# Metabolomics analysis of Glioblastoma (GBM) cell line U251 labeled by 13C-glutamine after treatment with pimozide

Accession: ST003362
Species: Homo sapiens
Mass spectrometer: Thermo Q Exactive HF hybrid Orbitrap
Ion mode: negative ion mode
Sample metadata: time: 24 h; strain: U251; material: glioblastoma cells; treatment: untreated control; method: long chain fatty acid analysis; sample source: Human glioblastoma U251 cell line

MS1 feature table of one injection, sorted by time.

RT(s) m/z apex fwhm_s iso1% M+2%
799 522.393 1.4e5 3 33 -
799 491.296 8.7e4 4 32 -
799 536.308 8.1e4 6 37 -
800 490.294 8.2e4 8 - -
800 461.350 9.5e4 3 29 -
801 447.332 1.4e5 4 26 -
801 339.273 1.2e5 3 26 -
801 478.331 2.1e5 3 - -
801 554.279 1.5e5 3 40 -
801 285.207 1.8e5 4 19 -
801 570.265 1.3e5 3 35 -
801 543.246 1.2e5 3 35 39
801 621.263 1.0e5 3 44 -
801 723.375 6.1e4 8 40 -
801 234.011 2.7e5 3 - -
801 567.291 1.5e5 3 40 -
802 553.274 4.0e5 3 - -
802 597.303 6.9e4 3 50 -
803 375.239 2.0e5 3 23 -
803 566.387 1.0e5 4 35 -
803 381.232 6.6e4 10 - -
803 397.221 6.4e4 3 - -
803 680.456 1.3e5 8 40 -
803 461.325 1.1e5 3 48 22
803 694.476 6.2e4 5 50 -
804 443.301 7.8e4 3 - -
805 543.321 1.5e5 4 - -
805 403.195 2.9e5 14 27 -
805 632.395 1.5e5 15 41 -
805 449.292 1.2e5 3 - -
805 397.243 2.1e5 3 28 -
805 463.309 8.2e4 3 35 -
805 461.282 6.5e4 3 36 -
805 368.318 9.5e4 3 - -
806 401.291 2.5e5 4 28 -
806 738.458 6.3e4 15 - -
806 387.276 2.3e5 4 24 -
806 342.199 1.1e5 9 - -
807 444.312 1.1e5 3 39 -
807 511.306 9.7e4 5 - -
807 396.276 8.1e4 3 - -
807 422.206 6.1e4 9 - -
807 439.126 1.2e5 9 38 -
807 323.259 1.5e5 4 24 -
807 227.166 6.3e4 4 - -
807 389.248 6.2e4 3 - -
807 679.411 1.2e5 6 40 -
807 489.191 8.4e4 10 - -
808 421.202 2.4e5 9 - -
808 405.265 1.1e5 3 - -
808 213.150 1.1e5 5 - -
808 391.250 2.1e5 3 28 -
808 701.393 7.3e4 6 - -
809 424.178 6.3e4 9 - -
809 473.313 1.6e5 6 - -
809 487.328 1.1e5 6 38 -
810 387.157 3.7e5 8 24 -
810 692.454 3.3e5 3 37 16
810 199.134 2.7e5 3 12 -
810 557.334 1.8e5 3 31 -
810 313.238 1.1e5 3 - -
810 424.960 6.1e4 8 - -
810 406.950 4.0e5 13 - -
810 408.947 3.1e5 12 - -
810 404.953 2.2e5 12 18 -
810 255.233 1.9e5 22 - -
810 410.944 1.3e5 14 - -
810 215.129 9.7e4 3 - -
810 373.280 7.5e4 3 - -
811 372.276 3.3e5 3 - -
811 365.249 3.2e5 3 - -
811 379.289 1.7e5 3 - -
811 285.244 1.4e5 4 - -
811 393.305 1.3e5 3 - -
811 367.246 1.1e5 3 - -
811 443.302 1.1e5 7 - -
811 427.343 8.5e4 5 - -
811 736.470 8.1e4 15 - -
811 366.252 7.7e4 3 - -
811 326.987 6.5e4 29 - -
812 445.354 8.4e4 3 - -
812 717.450 6.3e4 14 57 -
812 431.339 1.2e5 3 - -
813 558.358 1.4e5 3 - -
813 185.119 1.5e5 3 - -
813 327.291 1.4e5 4 22 -
815 446.292 6.4e4 3 - -
815 508.341 1.4e5 3 29 -
815 463.307 4.2e5 3 31 6
816 357.265 9.5e4 4 28 -
816 413.291 1.4e5 4 25 -
816 371.281 1.2e5 4 - -
816 646.411 9.9e4 3 35 -
816 399.276 1.8e5 4 28 -
816 680.456 9.4e4 7 - -
816 414.268 8.3e4 7 - -
817 719.571 1.6e5 7 44 -
817 397.221 9.7e4 3 - -
817 264.161 1.7e5 4 - -
817 209.080 6.7e4 3 - -
